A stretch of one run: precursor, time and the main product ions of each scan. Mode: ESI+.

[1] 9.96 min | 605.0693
605.071|100,
447.287|7,
491.314|7,
505.328|7,
389.250|6,
402.258|6,
603.388|5,
117.089|5,
108.084|4,
380.240|4,
480.307|4,
313.199|4,
373.232|4,
431.779|4,
547.347|4,
525.348|4,
549.357|4,
118.092|4

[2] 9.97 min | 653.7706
653.767|100,
117.090|7,
447.289|6,
108.083|5,
505.332|5,
621.411|5,
389.249|4,
504.320|4,
521.322|4,
563.371|3,
463.284|3,
446.282|3,
87.043|3,
391.226|3,
115.075|3,
157.120|3,
233.175|3,
475.300|3

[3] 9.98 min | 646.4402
447.288|100,
389.246|92,
117.090|85,
446.278|79,
563.372|68,
463.284|61,
405.241|58,
505.328|57,
621.415|56,
438.283|55,
175.131|55,
417.259|54,
637.409|53,
313.198|47,
504.322|46,
388.240|45,
409.264|43,
331.209|42

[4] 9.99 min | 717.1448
717.140|100,
117.091|7,
108.085|7,
133.085|5,
175.131|5,
115.074|4,
468.792|3,
695.445|3,
233.178|3,
512.324|3,
157.123|3,
563.370|3,
447.291|3,
417.256|3,
433.279|3,
497.312|3,
668.436|3,
475.809|3

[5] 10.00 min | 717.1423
717.140|100,
117.090|5,
108.084|5,
115.073|4,
175.132|4,
621.413|3,
447.291|3,
374.229|3,
87.045|3,
133.083|2,
157.121|2,
432.268|2,
233.173|2,
504.317|2,
563.376|2,
493.292|2,
679.454|2,
512.314|2

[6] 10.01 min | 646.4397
447.289|100,
175.133|86,
133.085|81,
417.260|78,
389.245|77,
579.366|74,
438.283|73,
380.242|73,
446.280|72,
463.278|70,
347.203|69,
117.090|65,
388.246|61,
505.327|59,
475.301|57,
637.411|57,
157.120|56,
331.209|56

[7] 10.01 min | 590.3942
590.393|100,
447.287|14,
389.249|10,
563.373|9,
505.328|7,
438.284|6,
313.196|6,
409.268|6,
448.293|6,
331.208|5,
117.090|5,
371.240|5,
429.277|4,
438.783|4,
516.837|4,
380.245|3,
506.332|3,
574.382|3

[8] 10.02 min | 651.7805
447.288|100,
389.246|95,
505.330|83,
405.241|77,
563.369|73,
175.132|66,
117.090|62,
463.279|56,
417.260|56,
409.265|53,
521.324|53,
371.237|51,
446.279|50,
621.414|48,
475.304|48,
289.159|47,
504.326|46,
157.121|45

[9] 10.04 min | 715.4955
621.419|100,
117.091|97,
447.293|92,
175.132|90,
563.377|87,
679.460|84,
505.336|72,
541.347|72,
712.470|66,
389.252|65,
711.449|65,
233.176|63,
483.306|61,
425.259|59,
331.209|58,
467.305|57,
711.806|57,
133.087|56

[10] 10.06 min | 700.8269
117.092|100,
447.298|81,
175.135|66,
389.256|61,
505.340|61,
621.423|54,
133.087|52,
115.076|46,
432.272|46,
563.382|45,
233.179|44,
186.127|42,
679.466|41,
99.080|39,
490.312|39,
380.245|39,
87.046|39,
461.792|38

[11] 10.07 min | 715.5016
175.134|100,
447.294|94,
712.140|86,
389.255|81,
679.466|74,
425.270|74,
117.093|74,
621.425|74,
711.805|71,
563.379|63,
483.309|61,
712.474|56,
541.350|49,
380.246|48,
233.178|48,
680.471|45,
595.374|45,
711.457|44

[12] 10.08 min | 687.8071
687.802|100,
117.092|6,
447.295|6,
108.086|4,
563.380|4,
115.077|3,
389.257|3,
175.134|3,
679.467|3,
621.427|3,
505.342|3,
233.177|3,
477.308|3,
681.448|2,
468.305|2,
665.451|2,
371.245|2,
377.219|2

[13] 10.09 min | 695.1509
117.092|100,
403.253|98,
447.295|93,
389.255|83,
175.135|68,
505.341|63,
133.087|56,
374.231|54,
435.260|54,
177.115|53,
377.219|53,
621.424|52,
233.177|52,
461.796|51,
519.335|51,
432.277|48,
157.124|48,
115.077|46

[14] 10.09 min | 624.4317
622.036|100,
624.428|24,
540.013|15,
477.993|6,
393.975|4,
558.023|3,
475.999|3,
455.992|2,
541.015|2,
415.977|2,
413.984|2,
447.298|2,
331.956|2,
117.092|2,
269.941|2,
287.952|1,
389.256|1,
289.947|1

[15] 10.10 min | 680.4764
117.091|100,
447.294|96,
439.282|88,
389.254|80,
115.076|77,
468.300|76,
449.275|73,
621.425|70,
410.259|67,
526.347|65,
380.252|64,
381.241|64,
467.310|58,
233.179|57,
405.249|56,
468.803|55,
505.337|54,
563.380|54

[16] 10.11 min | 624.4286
622.036|100,
624.427|19,
540.011|13,
477.995|6,
558.022|4,
475.998|3,
393.974|3,
455.992|3,
331.955|2,
541.014|2,
413.981|2,
415.977|2,
351.964|2,
117.093|1,
290.931|1,
269.939|1,
289.945|1,
389.252|1

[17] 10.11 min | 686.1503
117.092|100,
505.338|78,
389.253|70,
679.465|65,
447.298|64,
563.384|55,
380.252|41,
371.244|41,
468.300|40,
438.290|38,
497.326|37,
439.282|37,
623.407|36,
175.134|36,
410.259|35,
390.259|34,
621.428|33,
186.126|32

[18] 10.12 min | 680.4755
439.281|100,
117.092|90,
468.306|87,
449.278|86,
410.263|80,
447.299|80,
389.255|75,
391.235|74,
438.292|72,
505.342|67,
115.077|64,
497.326|56,
497.832|55,
175.134|53,
331.215|51,
448.301|50,
133.089|48,
507.315|48

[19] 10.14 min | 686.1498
389.254|100,
563.380|95,
117.092|85,
505.340|83,
447.294|79,
621.423|71,
681.447|69,
391.233|64,
682.453|61,
679.470|54,
175.134|52,
409.269|52,
133.086|50,
449.279|47,
622.428|45,
186.126|44,
410.259|42,
313.199|40

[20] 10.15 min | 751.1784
751.177|100,
117.092|6,
133.085|4,
115.077|3,
737.505|3,
177.116|3,
454.289|3,
541.343|3,
175.134|3,
505.338|2,
621.420|2,
206.141|2,
389.258|2,
475.308|2,
108.086|2,
233.175|2,
431.292|2,
87.044|2

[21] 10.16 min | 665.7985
447.296|100,
389.254|97,
475.308|90,
405.248|79,
417.268|69,
504.330|69,
505.337|65,
446.290|63,
117.092|63,
409.270|62,
115.077|61,
463.291|60,
347.204|60,
175.135|57,
409.773|51,
387.237|48,
331.210|46,
395.253|46

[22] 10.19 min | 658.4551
658.451|100,
117.094|7,
389.254|6,
651.432|6,
108.087|5,
175.136|5,
447.298|5,
157.124|5,
438.291|4,
505.342|4,
621.424|4,
371.244|3,
535.352|3,
477.307|3,
563.381|3,
313.200|3,
347.206|3,
419.267|3

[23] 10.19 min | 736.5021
736.500|100,
117.093|6,
505.338|3,
621.424|3,
175.135|3,
133.088|3,
563.378|2,
461.291|2,
447.296|2,
108.085|2,
679.469|2,
233.176|2,
433.279|2,
483.809|2,
157.121|2,
431.283|2,
496.331|2,
599.398|2

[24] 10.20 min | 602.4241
447.296|100,
389.256|98,
380.249|90,
467.310|81,
409.270|68,
438.290|67,
505.338|65,
371.243|58,
351.228|52,
313.200|48,
380.749|47,
117.091|43,
175.134|41,
506.340|38,
448.299|37,
496.332|36,
563.380|36,
467.816|31

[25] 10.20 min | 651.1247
395.255|100,
447.297|87,
419.264|70,
366.233|69,
453.292|67,
482.315|61,
117.093|58,
389.255|57,
505.339|56,
409.267|55,
424.275|48,
438.293|45,
563.383|44,
175.134|44,
621.423|43,
433.286|43,
511.338|40,
313.201|38

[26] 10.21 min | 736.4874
736.486|100,
175.132|4,
389.246|4,
447.288|4,
563.369|4,
425.259|3,
117.089|3,
233.171|3,
133.083|3,
679.457|3,
621.413|3,
454.271|2,
396.234|2,
177.110|2,
99.079|2,
186.121|2,
599.379|2,
512.318|2

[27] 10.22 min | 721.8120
721.810|100,
117.090|6,
175.131|5,
563.366|4,
555.350|3,
447.285|3,
417.258|3,
424.264|3,
468.295|3,
432.264|3,
435.248|2,
438.281|2,
461.280|2,
505.328|2,
388.241|2,
389.246|2,
453.290|2,
233.172|2

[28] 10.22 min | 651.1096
505.328|100,
389.245|91,
157.119|87,
175.131|85,
482.309|82,
117.089|81,
419.257|80,
447.287|77,
477.298|75,
424.264|74,
453.284|73,
409.260|72,
467.305|65,
371.237|62,
395.246|60,
313.197|59,
115.073|57,
563.369|54

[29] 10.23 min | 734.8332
731.142|100,
563.369|80,
409.265|61,
175.134|59,
421.234|59,
157.121|53,
133.086|52,
621.414|51,
99.078|50,
541.340|49,
389.246|49,
483.297|49,
731.474|48,
117.091|43,
361.215|40,
454.275|39,
425.254|39,
454.781|38

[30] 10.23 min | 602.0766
447.288|100,
409.263|92,
389.247|81,
117.090|66,
331.203|63,
467.307|61,
496.322|57,
563.373|52,
351.223|44,
505.327|41,
438.787|41,
233.172|34,
448.290|31,
380.741|31,
380.243|31,
438.285|30,
313.194|30,
409.763|27

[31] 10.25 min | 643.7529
643.746|100,
505.321|6,
108.081|6,
447.276|6,
389.236|6,
117.087|5,
186.117|5,
433.265|5,
621.394|5,
175.128|4,
157.116|4,
563.354|4,
491.299|4,
549.343|4,
87.041|3,
607.378|3,
331.201|3,
460.288|3

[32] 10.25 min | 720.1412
117.088|100,
447.276|96,
490.295|86,
389.238|80,
621.393|75,
175.127|72,
505.317|71,
461.274|70,
519.318|67,
563.357|64,
108.082|56,
403.233|56,
432.256|55,
679.437|54,
215.139|54,
493.280|51,
606.367|50,
716.449|50

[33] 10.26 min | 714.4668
461.273|100,
117.087|90,
409.252|83,
319.161|63,
658.424|62,
658.081|60,
377.198|59,
403.233|58,
133.080|58,
447.279|57,
175.127|56,
432.254|54,
497.301|53,
374.214|52,
389.234|51,
519.310|50,
380.233|50,
490.294|47

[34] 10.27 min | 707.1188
707.116|100,
117.087|5,
447.275|4,
468.278|2,
405.231|2,
505.318|2,
157.117|2,
175.127|2,
681.420|2,
99.076|2,
409.254|2,
563.354|2,
468.783|2,
115.073|2,
419.250|2,
361.209|2,
433.255|2,
391.213|2

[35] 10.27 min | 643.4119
643.409|100,
447.275|5,
117.085|5,
433.260|5,
621.397|5,
438.272|4,
491.297|4,
505.314|4,
607.372|4,
175.126|3,
467.286|3,
186.116|3,
563.352|3,
389.234|3,
375.220|3,
431.264|3,
460.283|3,
549.343|3

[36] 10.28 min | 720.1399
447.274|100,
389.235|94,
117.086|67,
563.352|64,
505.315|64,
717.117|63,
716.779|58,
519.312|58,
467.293|54,
490.293|51,
374.213|46,
331.199|44,
157.116|44,
716.443|44,
519.813|43,
391.219|42,
186.117|42,
151.081|40

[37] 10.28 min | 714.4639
432.254|100,
374.213|95,
461.273|90,
490.290|87,
151.078|80,
679.431|80,
435.240|79,
447.274|77,
345.194|77,
117.087|76,
432.755|71,
548.336|71,
490.794|69,
403.232|67,
389.233|67,
233.165|65,
410.245|65,
175.126|63

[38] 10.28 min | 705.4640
117.087|100,
447.275|87,
233.166|83,
505.315|80,
497.297|77,
175.126|76,
679.433|76,
409.252|67,
115.070|65,
157.117|63,
389.237|61,
439.262|61,
563.352|61,
621.396|60,
371.225|60,
702.445|58,
702.106|55,
468.780|54

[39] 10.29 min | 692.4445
692.441|100,
447.275|7,
175.127|5,
115.071|5,
117.086|5,
389.235|5,
505.311|4,
331.195|4,
99.076|3,
108.082|3,
347.188|3,
679.439|3,
157.116|3,
621.394|3,
405.226|3,
233.165|3,
460.276|3,
563.354|3

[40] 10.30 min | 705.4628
447.275|100,
117.086|80,
381.219|70,
468.281|64,
679.433|60,
623.371|59,
439.260|58,
505.314|57,
438.269|55,
389.234|53,
563.350|53,
175.127|52,
352.203|52,
433.262|51,
526.321|50,
233.163|50,
409.249|50,
331.197|49

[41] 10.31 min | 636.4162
433.260|100,
438.268|92,
431.261|89,
447.275|86,
389.237|83,
460.282|73,
518.317|73,
175.128|71,
505.316|70,
380.232|70,
467.288|68,
563.355|67,
375.221|63,
373.223|57,
491.300|57,
489.294|57,
431.766|53,
402.241|49

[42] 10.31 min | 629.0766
629.070|100,
389.233|11,
447.273|10,
117.086|8,
505.316|8,
175.125|7,
563.354|6,
331.197|5,
621.399|5,
186.116|4,
467.286|4,
351.209|4,
438.270|4,
525.329|4,
313.186|3,
496.314|3,
409.252|3,
438.766|3

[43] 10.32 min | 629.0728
629.070|100,
389.237|8,
563.355|7,
117.086|6,
505.314|5,
447.277|5,
621.393|5,
380.231|5,
438.274|4,
313.185|4,
175.126|3,
108.081|3,
331.196|3,
115.069|3,
409.250|3,
496.307|3,
87.041|3,
99.076|3

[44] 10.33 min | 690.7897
447.276|100,
505.313|74,
117.086|70,
389.236|68,
446.270|65,
563.357|59,
409.250|54,
621.398|51,
679.431|48,
405.230|46,
175.126|46,
521.310|45,
388.228|43,
133.080|43,
579.346|43,
431.262|40,
108.081|39,
475.291|39

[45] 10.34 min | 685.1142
446.268|100,
388.227|70,
117.086|68,
405.231|68,
475.290|65,
389.235|62,
313.186|62,
409.251|56,
447.277|54,
417.248|48,
331.196|47,
255.149|46,
115.070|46,
563.354|44,
505.311|42,
521.311|42,
533.330|41,
504.305|40

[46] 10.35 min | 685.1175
447.278|100,
117.087|93,
405.233|92,
475.287|81,
505.315|76,
389.237|68,
467.295|65,
446.270|63,
438.274|55,
388.235|54,
521.310|54,
331.195|52,
475.792|51,
175.127|50,
347.192|50,
380.234|49,
637.389|45,
533.326|44

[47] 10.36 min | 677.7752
677.768|100,
108.081|7,
117.087|7,
438.272|6,
563.355|5,
157.117|4,
389.237|4,
621.399|4,
447.275|4,
175.127|4,
453.274|4,
419.247|3,
409.254|3,
505.315|3,
115.071|3,
496.314|3,
313.184|3,
331.195|3

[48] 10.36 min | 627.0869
447.277|100,
389.237|60,
563.359|53,
409.253|52,
117.087|50,
505.315|47,
438.273|43,
621.399|41,
467.293|41,
313.190|31,
624.013|31,
438.777|30,
380.230|30,
409.756|26,
175.127|25,
331.197|25,
371.227|23,
448.281|23

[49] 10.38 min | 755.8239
755.824|100,
117.087|5,
599.869|4,
425.257|4,
665.419|4,
175.125|3,
389.238|3,
352.205|3,
706.786|3,
157.117|3,
454.276|3,
505.316|3,
599.375|3,
491.303|3,
621.403|3,
467.298|3,
233.167|3,
679.447|3

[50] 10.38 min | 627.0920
389.242|100,
447.284|88,
505.323|87,
563.364|82,
621.403|73,
117.089|66,
380.238|50,
624.020|46,
409.257|45,
467.297|44,
496.317|41,
313.190|41,
331.203|37,
506.327|33,
351.715|32,
525.334|30,
438.778|29,
186.120|27

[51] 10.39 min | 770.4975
770.497|100,
389.237|8,
505.318|8,
349.175|6,
117.089|6,
476.288|5,
447.275|5,
692.110|5,
563.358|5,
360.196|5,
534.825|5,
680.439|4,
313.191|4,
677.778|4,
409.258|4,
438.274|4,
581.338|3,
467.292|3

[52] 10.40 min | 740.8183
740.819|100,
692.452|6,
446.278|5,
115.074|5,
410.252|4,
389.245|4,
433.265|4,
133.084|4,
117.090|4,
692.791|3,
177.108|3,
233.169|3,
621.405|3,
380.235|3,
175.130|3,
447.282|3,
563.368|3,
548.350|3

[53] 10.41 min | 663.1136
117.088|100,
108.083|90,
233.170|87,
175.131|74,
447.284|71,
491.311|69,
505.324|69,
157.120|67,
607.392|65,
331.202|55,
375.229|55,
361.214|54,
166.125|54,
489.317|52,
506.329|51,
99.079|46,
371.235|40,
164.051|40

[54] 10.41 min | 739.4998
117.089|100,
490.295|76,
175.129|63,
133.083|62,
432.261|55,
563.369|55,
692.455|47,
723.476|47,
447.286|46,
737.488|46,
157.120|44,
417.257|43,
389.245|43,
548.340|42,
692.790|41,
679.447|41,
387.234|40,
424.256|38

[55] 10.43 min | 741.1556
741.155|100,
409.262|3,
432.265|3,
621.408|3,
175.131|3,
403.242|3,
737.489|3,
133.085|2,
117.089|2,
438.278|2,
447.286|2,
505.326|2,
679.455|2,
548.346|2,
461.284|2,
496.320|2,
439.282|2,
433.270|2

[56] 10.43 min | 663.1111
663.107|100,
447.289|7,
115.073|7,
117.090|5,
431.271|4,
389.246|4,
496.332|3,
87.044|3,
157.118|3,
108.085|3,
491.307|3,
489.310|3,
460.293|3,
621.410|3,
380.240|3,
438.782|3,
175.132|3,
505.328|3

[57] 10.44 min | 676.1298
409.260|100,
389.248|100,
447.285|79,
380.241|77,
505.330|73,
409.759|67,
477.296|57,
511.326|56,
313.194|55,
424.269|53,
621.409|52,
467.299|51,
563.367|50,
482.304|49,
366.225|48,
453.786|48,
419.255|47,
453.287|46

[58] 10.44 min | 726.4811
726.479|100,
389.243|4,
678.112|3,
447.286|3,
117.089|3,
555.348|3,
366.226|3,
677.444|3,
89.058|2,
563.364|2,
157.103|2,
108.083|2,
424.764|2,
482.304|2,
391.225|2,
115.074|2,
460.793|2,
409.257|2

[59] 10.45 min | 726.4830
726.482|100,
117.090|3,
447.286|3,
389.244|3,
380.243|3,
439.269|3,
410.256|3,
133.084|3,
563.371|2,
477.303|2,
475.805|2,
678.448|2,
388.243|2,
677.773|2,
555.361|2,
679.449|2,
678.123|2,
438.282|2

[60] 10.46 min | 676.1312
117.089|100,
447.286|96,
482.816|88,
563.368|85,
453.788|78,
621.409|76,
482.306|72,
313.197|71,
651.428|69,
175.129|69,
467.309|67,
505.328|65,
453.290|63,
419.258|63,
511.327|61,
402.250|60,
366.223|60,
424.266|58

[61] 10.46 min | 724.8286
389.247|100,
677.783|95,
468.294|91,
117.090|82,
496.320|79,
497.317|79,
621.409|77,
175.131|72,
380.243|72,
721.475|70,
410.252|68,
504.323|67,
439.778|65,
439.273|64,
186.122|63,
438.280|63,
233.174|63,
446.289|62

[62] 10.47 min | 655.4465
460.290|100,
409.259|98,
491.312|94,
447.288|86,
467.303|78,
505.331|77,
431.273|75,
373.232|70,
375.232|68,
117.089|66,
351.221|66,
402.255|63,
433.269|62,
460.796|60,
438.282|60,
621.410|58,
431.775|58,
157.120|56

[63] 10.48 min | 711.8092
711.808|100,
453.291|3,
463.281|3,
175.133|3,
447.291|3,
482.309|3,
438.282|3,
409.264|2,
475.300|2,
505.330|2,
695.451|2,
417.258|2,
117.089|2,
433.269|2,
405.240|2,
417.756|2,
533.845|2,
504.319|2

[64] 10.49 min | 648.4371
648.433|100,
447.287|7,
621.412|6,
389.246|5,
505.332|5,
108.085|5,
438.283|5,
563.367|5,
233.170|4,
467.302|4,
175.130|3,
380.243|3,
331.205|3,
117.090|3,
409.262|3,
496.325|3,
87.043|3,
448.293|3

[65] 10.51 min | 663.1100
663.111|100,
460.293|3,
117.090|3,
375.230|3,
505.328|3,
621.410|2,
438.282|2,
433.273|2,
389.246|2,
431.275|2,
489.312|2,
447.289|2,
549.354|2,
448.294|2,
364.230|2,
175.133|2,
563.374|2,
496.322|2

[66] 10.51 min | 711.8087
711.808|100,
446.280|3,
447.287|3,
417.259|2,
521.324|2,
409.264|2,
621.412|2,
446.784|2,
175.133|2,
533.339|2,
505.328|2,
405.242|2,
117.090|2,
438.281|2,
504.319|2,
389.251|2,
453.286|2,
233.172|2

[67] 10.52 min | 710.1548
389.248|100,
117.090|88,
405.244|79,
504.318|73,
621.409|68,
563.370|67,
388.236|67,
533.343|66,
482.310|65,
447.288|62,
417.259|59,
233.173|56,
505.328|55,
175.131|50,
446.277|50,
663.107|49,
662.773|48,
424.264|46

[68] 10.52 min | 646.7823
447.289|100,
389.249|96,
505.330|74,
380.243|74,
117.090|68,
563.371|67,
621.414|67,
438.282|60,
467.802|52,
467.300|45,
313.195|44,
409.264|42,
438.784|38,
506.328|38,
175.131|37,
429.278|36,
525.350|36,
380.742|36

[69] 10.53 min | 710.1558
447.289|100,
679.453|73,
563.370|71,
504.321|68,
405.243|68,
417.259|65,
637.409|65,
446.282|63,
389.247|53,
117.089|53,
380.243|52,
707.131|52,
467.304|49,
663.109|49,
313.193|48,
409.259|46,
695.448|46,
505.332|46

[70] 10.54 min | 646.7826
447.288|100,
505.330|73,
621.412|64,
389.246|58,
409.264|58,
467.302|48,
380.240|47,
438.283|47,
563.372|45,
496.325|40,
313.195|37,
525.344|36,
525.843|34,
117.090|33,
371.236|31,
233.174|26,
331.205|26,
175.131|25

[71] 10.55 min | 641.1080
447.289|100,
438.285|85,
380.241|75,
505.330|59,
389.248|58,
409.265|58,
351.223|55,
496.325|53,
331.206|53,
313.196|48,
409.764|47,
117.089|43,
563.371|39,
496.827|35,
175.131|35,
438.786|34,
467.306|32,
380.745|31

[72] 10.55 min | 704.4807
463.285|100,
475.297|97,
417.761|89,
417.256|83,
446.281|74,
648.097|74,
117.090|64,
648.432|63,
504.825|57,
505.327|56,
375.236|56,
496.324|55,
405.243|54,
447.287|53,
388.240|52,
438.283|49,
419.257|47,
186.123|47

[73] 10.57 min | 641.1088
447.289|100,
438.283|87,
467.304|87,
389.248|84,
409.261|81,
117.091|72,
380.243|65,
505.333|62,
438.789|48,
175.131|45,
313.195|39,
496.325|37,
351.222|34,
525.345|34,
563.377|33,
409.766|31,
554.369|31,
351.720|29

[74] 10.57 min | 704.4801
648.099|100,
648.435|79,
447.288|76,
389.246|63,
409.261|51,
446.281|50,
463.283|49,
496.826|49,
133.085|49,
453.291|48,
533.338|48,
563.374|47,
679.458|46,
359.220|46,
417.262|46,
504.324|45,
417.761|40,
475.302|40

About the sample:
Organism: Mus musculus
Acquired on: maXis
Study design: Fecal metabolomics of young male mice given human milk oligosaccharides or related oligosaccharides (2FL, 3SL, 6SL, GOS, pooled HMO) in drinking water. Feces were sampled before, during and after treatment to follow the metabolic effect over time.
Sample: treatment stage: Post-treatment; treatment: drinking water only (control); material: feces; method: C18 reverse phase, positive ESI LC-MS/MS; time: day after treatment: d15
Accession: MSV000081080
